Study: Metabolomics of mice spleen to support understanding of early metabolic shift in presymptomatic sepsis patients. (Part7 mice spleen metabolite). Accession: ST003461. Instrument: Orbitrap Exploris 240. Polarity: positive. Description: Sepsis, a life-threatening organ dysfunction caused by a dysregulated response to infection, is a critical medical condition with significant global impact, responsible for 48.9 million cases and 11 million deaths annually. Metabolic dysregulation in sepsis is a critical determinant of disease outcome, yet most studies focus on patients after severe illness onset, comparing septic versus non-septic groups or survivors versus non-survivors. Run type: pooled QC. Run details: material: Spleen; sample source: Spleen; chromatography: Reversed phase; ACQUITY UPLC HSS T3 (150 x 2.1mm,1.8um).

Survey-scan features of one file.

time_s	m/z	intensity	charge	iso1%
391	104.053	5.3e5	-	-
391	438.885	5.1e5	-	-
391	598.508	3.2e5	-	-
391	430.244	3.1e5	-	-
391	429.271	2.9e5	-	-
391	227.175	2.4e6	-	-
391	528.935	2.4e6	3	93
391	309.145	1.9e6	-	-
391	646.034	1.9e6	3	103
391	320.124	1.1e6	-	-
391	790.661	1.1e6	2	80
391	657.323	9.5e5	-	-
391	790.410	8.2e5	2	134
391	632.729	6.2e5	-	-
391	632.931	5.5e5	-	-
391	424.753	4.9e5	-	-
391	674.405	4.4e5	2	75
391	799.782	4.0e5	3	122
391	794.165	4.0e5	-	-
392	401.287	2.5e6	1	19
392	387.260	2.4e6	-	-
392	533.348	1.7e6	2	64
392	166.086	1.5e6	-	-
392	617.848	1.1e6	2	69
392	618.098	1.1e6	2	51
392	72.081	1.0e6	-	-
392	244.174	1.0e6	-	-
392	823.461	8.6e5	3	108
392	302.207	7.4e5	-	-
392	409.242	6.7e5	-	-
392	174.149	6.3e5	-	-
392	446.259	5.6e5	-	-
392	527.290	4.6e5	-	-
392	837.428	4.3e5	-	-
392	487.290	4.0e5	2	58
392	495.293	3.9e5	-	-
392	324.190	3.5e5	-	-
392	633.131	3.5e5	-	-
392	626.811	3.4e5	2	84
392	837.177	3.3e5	2	88
392	355.901	3.3e5	-	-
392	457.245	3.1e5	-	-
392	669.943	3.1e5	-	-
392	792.784	2.9e5	-	-
393	614.077	2.2e6	-	-
393	770.668	2.0e6	2	140
393	451.219	1.6e6	1	22
393	613.826	1.4e6	2	106
393	617.136	9.7e5	-	-
393	616.936	8.5e5	-	-
393	818.098	8.1e5	3	154
393	614.577	7.9e5	-	-
393	702.838	7.8e5	-	-
393	694.852	7.7e5	-	-
393	643.335	7.3e5	-	-
393	702.587	6.9e5	2	102
393	616.735	6.8e5	-	-
393	694.602	6.7e5	2	100
393	392.218	6.6e5	-	-
393	569.402	6.5e5	-	-
393	666.097	6.2e5	3	71
393	665.846	6.1e5	2	71
393	674.081	5.3e5	-	-
393	717.706	4.9e5	3	116
393	528.683	4.9e5	-	-
393	673.830	4.9e5	2	113
393	73.401	4.6e5	-	-
393	551.488	4.6e5	-	-
393	528.883	4.5e5	-	-
393	887.458	4.3e5	-	-
393	898.439	3.9e5	-	-
393	73.429	3.6e5	-	-
393	888.126	3.3e5	-	-
393	473.201	2.9e5	-	-
393	642.833	2.3e6	-	-
393	642.583	1.8e6	2	89
393	631.717	1.0e6	3	111
393	856.441	9.1e5	3	113
393	485.251	8.1e5	-	-
393	381.724	7.0e5	-	-
393	608.822	6.4e5	-	-
393	503.325	5.5e5	-	-
393	285.205	5.4e5	-	-
393	334.732	4.8e5	-	-
393	449.240	4.8e5	-	-
393	871.151	3.5e5	-	-
393	694.376	2.8e5	-	-
394	285.124	1.3e6	-	-
394	164.074	1.1e6	-	-
394	320.161	1.1e6	-	-
394	580.293	1.1e6	3	107
394	347.171	9.1e5	-	-
394	345.213	5.1e5	-	-
394	590.969	4.0e5	3	111
394	658.698	2.9e5	-	-
395	332.218	2.3e6	-	-
395	334.176	2.2e6	-	-
395	120.081	2.1e6	-	-
395	132.102	1.8e6	-	-
395	253.152	1.7e6	-	-
395	651.917	1.7e6	2	73
395	434.947	1.4e6	3	85
395	364.187	1.1e6	1	18
395	369.153	8.6e5	-	-
395	557.649	6.5e5	-	-
395	575.778	6.2e5	2	71
395	326.148	5.5e5	-	-
395	201.123	4.8e5	-	-
395	716.386	3.9e5	-	-
395	836.473	3.7e5	-	-
395	223.154	3.1e5	-	-
395	282.142	2.6e6	-	-
395	540.259	1.7e6	2	58
395	656.349	1.4e6	2	69
395	483.238	9.0e5	2	50
395	774.672	8.1e5	-	-
395	582.379	6.2e5	-	-
395	351.132	4.9e5	-	-
395	357.243	4.1e5	-	-
396	495.318	1.3e6	-	-
396	377.185	9.3e5	-	-
396	738.400	8.1e5	-	-
396	130.086	7.5e5	-	-
396	727.423	7.2e5	2	60
396	542.799	4.9e5	-	-
396	738.148	4.2e5	2	138
396	775.170	3.2e5	-	-
397	699.417	3.0e6	2	79
397	267.168	2.3e6	-	-
397	86.096	2.2e6	-	-
397	590.413	2.1e6	-	-
397	415.219	1.9e6	-	-
397	644.909	1.7e6	2	80
397	430.275	1.4e6	3	72
397	655.396	1.3e6	3	110
397	458.309	1.2e6	-	-
397	466.613	1.1e6	3	73
397	336.192	8.6e5	-	-
397	302.207	8.2e5	-	-
397	288.192	7.7e5	-	-
397	418.551	6.7e5	-	-
397	490.286	6.6e5	-	-
397	658.815	6.3e5	-	-
397	489.274	6.3e5	-	-
397	384.190	5.1e5	-	-
397	437.201	4.7e5	-	-
397	187.108	3.2e5	-	-
397	626.822	2.6e6	2	77
397	418.208	2.4e6	1	22
397	296.158	2.3e6	-	-
397	257.150	2.1e6	-	-
397	256.166	2.0e6	-	-
397	642.351	1.8e6	-	-
397	440.191	1.5e6	-	-
397	642.101	1.2e6	2	98
397	650.706	1.1e6	3	110
397	385.245	9.9e5	-	-
397	630.805	9.5e5	2	77
397	646.773	8.0e5	2	71
397	331.989	7.6e5	3	90
397	68.925	5.4e5	-	-
397	592.838	5.2e5	2	66
397	358.174	3.5e5	-	-
398	316.223	2.4e6	1	15
398	856.132	9.9e5	3	78
398	495.767	8.6e5	2	46
398	338.205	8.2e5	-	-
398	774.301	7.1e5	-	-
398	557.328	6.2e5	-	-
398	399.260	4.9e5	-	-
398	407.228	4.6e5	-	-
398	187.096	4.2e5	-	-
398	533.660	3.9e5	-	-
398	173.128	3.6e5	-	-
398	405.214	3.3e5	-	-
398	677.889	3.2e5	-	-
399	774.587	8.9e5	-	-
399	774.730	8.7e5	-	-
399	774.444	7.9e5	-	-
399	903.349	7.8e5	-	-
399	397.748	6.4e5	-	-
399	903.684	6.2e5	-	-
399	903.517	5.8e5	-	-
399	905.518	5.2e5	2	93
399	776.302	5.1e5	-	-
399	781.450	4.6e5	3	86
399	791.739	4.5e5	-	-
399	911.850	4.1e5	-	-
399	781.587	4.0e5	-	-
399	775.015	4.0e5	-	-
399	903.852	4.0e5	-	-
399	783.875	3.5e5	-	-
399	429.211	3.1e5	-	-
399	690.289	2.0e6	2	67
399	392.218	1.5e6	1	20
399	687.884	1.5e6	2	53
399	687.634	1.1e6	2	108
399	447.227	8.8e5	3	69
399	776.732	8.3e5	-	-
399	701.281	8.0e5	2	62
399	776.447	7.8e5	-	-
399	776.589	6.9e5	-	-
399	905.686	5.4e5	3	89
399	914.186	5.4e5	-	-
399	753.721	5.3e5	-	-
399	754.151	5.3e5	-	-
399	791.881	5.2e5	-	-
399	783.589	4.3e5	-	-
399	792.026	4.2e5	-	-
399	923.529	4.0e5	-	-
399	777.018	3.7e5	-	-
399	683.122	3.6e5	2	87
399	923.358	3.6e5	3	180
399	681.328	3.6e5	-	-
399	679.516	3.6e5	-	-
399	679.643	3.4e5	-	-
399	791.596	3.3e5	-	-
399	761.007	3.3e5	-	-
399	74.483	3.2e5	-	-
399	794.027	3.2e5	-	-
399	754.295	3.1e5	-	-
399	925.695	3.1e5	-	-
399	732.094	3.0e5	-	-
399	683.372	2.9e5	-	-
399	923.862	2.9e5	-	-
400	631.844	1.9e6	2	49
400	430.302	1.7e6	-	-
400	642.373	1.7e6	2	70
400	73.760	1.6e6	-	-
400	277.118	1.2e6	-	-
400	698.849	9.7e5	2	90
400	879.341	8.7e5	-	-
400	754.008	7.9e5	-	-
400	171.113	6.8e5	-	-
400	793.885	6.7e5	-	-
400	73.815	6.6e5	-	-
400	689.787	6.5e5	-	-
400	753.864	6.1e5	-	-
400	676.390	6.0e5	2	57
400	281.099	5.8e5	-	-
400	726.386	4.9e5	-	-
400	776.874	4.8e5	-	-
400	350.206	4.6e5	-	-
400	685.312	4.6e5	2	62
400	362.210	4.3e5	-	-
400	761.150	4.1e5	-	-
400	799.425	4.0e5	-	-
400	879.675	3.8e5	-	-
400	332.100	3.8e5	-	-
400	713.272	3.7e5	-	-
400	793.597	3.6e5	-	-
400	760.865	3.3e5	-	-
400	753.577	3.3e5	-	-
400	887.672	3.2e5	-	-
400	413.276	3.0e5	-	-
400	682.303	3.0e5	2	93
400	483.646	2.9e5	3	106
400	754.436	2.9e5	-	-
400	73.759	2.8e5	-	-
401	213.160	2.9e6	-	-
401	225.121	2.2e6	-	-
401	375.203	1.9e6	-	-
401	290.150	1.8e6	-	-
401	631.594	1.6e6	2	81
401	841.789	1.5e6	3	136
401	382.245	1.1e6	-	-
401	486.292	8.0e5	-	-
401	899.518	6.1e5	-	-
401	726.638	4.4e5	-	-
401	879.173	4.4e5	3	108
401	680.120	4.2e5	-	-
401	771.446	4.1e5	-	-
401	899.852	3.6e5	-	-
401	780.091	3.5e5	-	-
401	585.320	3.4e5	-	-
401	659.758	3.2e5	-	-
401	576.279	2.9e5	-	-
401	813.679	2.9e6	2	149
401	918.473	2.6e6	3	142
401	956.816	2.3e6	3	152
401	566.275	1.2e6	2	44
401	590.969	1.2e6	3	108
401	720.146	7.0e5	-	-
401	720.396	6.0e5	-	-
401	534.311	5.0e5	-	-
401	510.328	4.8e5	-	-
401	731.593	4.7e5	-	-
401	560.845	4.5e5	-	-
401	603.334	3.0e5	-	-
402	435.259	2.7e6	-	-
402	241.094	2.4e6	-	-
402	160.075	1.9e6	-	-
402	267.134	1.5e6	-	-
402	710.906	1.3e6	2	90
402	267.168	1.1e6	-	-
402	185.128	9.8e5	-	-
402	157.133	8.5e5	-	-
402	651.545	7.6e5	-	-
402	609.656	6.3e5	-	-
402	474.273	4.8e5	-	-
402	651.145	4.4e5	-	-
402	289.116	4.3e5	-	-
402	610.324	3.6e5	-	-
403	480.251	2.0e6	2	51
403	332.218	9.0e5	-	-
403	366.202	5.6e5	-	-
403	104.053	3.2e5	-	-
403	768.424	3.1e5	-	-
403	354.200	3.0e5	-	-
403	257.149	2.7e6	1	15
403	275.160	2.2e6	-	-
403	664.105	1.3e6	2	45
403	336.137	9.7e5	-	-
403	419.209	9.1e5	2	47
403	788.909	8.7e5	2	103
403	412.209	5.1e5	-	-
403	749.410	4.5e5	-	-
403	554.811	3.7e5	-	-
403	285.121	3.7e5	-	-
403	884.804	3.4e5	3	144
403	267.180	3.3e5	-	-
403	397.184	3.0e5	-	-
404	520.333	2.6e6	1	23
404	582.786	1.6e6	2	66
404	237.123	1.2e6	-	-
404	817.685	8.6e5	-	-
404	275.113	7.5e5	-	-
404	817.434	7.4e5	2	72
404	309.181	7.3e5	-	-
404	527.314	7.0e5	-	-
404	259.105	6.8e5	-	-
404	628.663	6.6e5	3	128
404	799.674	6.3e5	2	57
404	799.926	4.7e5	-	-
404	654.349	4.4e5	-	-
404	229.154	3.2e5	-	-
404	654.148	2.9e5	-	-
404	493.323	2.8e5	-	-
404	407.265	1.6e6	1	22
404	318.181	1.6e6	-	-
404	649.380	1.4e6	2	79
404	400.184	1.4e6	1	18
404	357.214	6.3e5	2	41
404	186.149	5.0e5	-	-
404	453.282	4.4e5	-	-
404	240.181	4.3e5	-	-
404	713.423	4.0e5	1	38
404	817.183	3.8e5	-	-
404	612.698	3.0e5	-	-
404	473.279	2.9e5	-	-
405	243.170	2.3e6	1	10
405	490.246	2.0e6	2	48
405	283.126	8.4e5	-	-
405	340.260	5.4e5	-	-
405	164.074	4.7e5	-	-
405	206.154	4.5e5	-	-
405	492.318	4.4e5	-	-
405	435.273	2.9e5	-	-
405	123.117	2.9e5	-	-
406	251.139	2.7e6	1	16
406	273.121	8.9e5	-	-
406	132.102	5.9e5	-	-
406	302.149	3.8e5	-	-
406	322.176	3.5e5	-	-
406	245.150	3.0e5	-	-
406	380.219	3.0e5	-	-
407	485.308	3.0e6	2	51
407	528.790	1.6e6	2	57
407	490.290	1.4e6	2	55
407	180.102	7.7e5	1	12
407	331.650	7.7e5	2	36
407	301.152	7.5e5	-	-
407	362.208	5.2e5	1	16
407	206.085	4.8e5	-	-
407	174.058	4.4e5	-	-
407	310.150	4.2e5	-	-
407	662.294	3.9e5	-	-
407	425.276	3.5e5	-	-
407	158.081	3.4e5	-	-
407	605.406	2.2e6	2	63
407	564.359	2.0e6	1	29
407	309.145	7.3e5	-	-
407	193.143	6.6e5	-	-
407	291.134	6.3e5	-	-
407	403.940	5.7e5	-	-
407	319.106	5.3e5	-	-
407	315.105	4.7e5	-	-
407	233.102	3.7e5	-	-
407	489.790	3.1e5	-	-
407	699.405	2.8e5	1	42
408	572.814	2.5e6	2	56
408	401.276	1.2e6	1	19
408	527.753	1.1e6	2	64
408	333.156	1.1e6	-	-
408	355.138	1.1e6	-	-
408	444.277	9.8e5	2	54
408	413.276	7.9e5	-	-
408	435.257	6.2e5	-	-
408	423.258	4.6e5	-	-
408	707.421	4.2e5	2	91
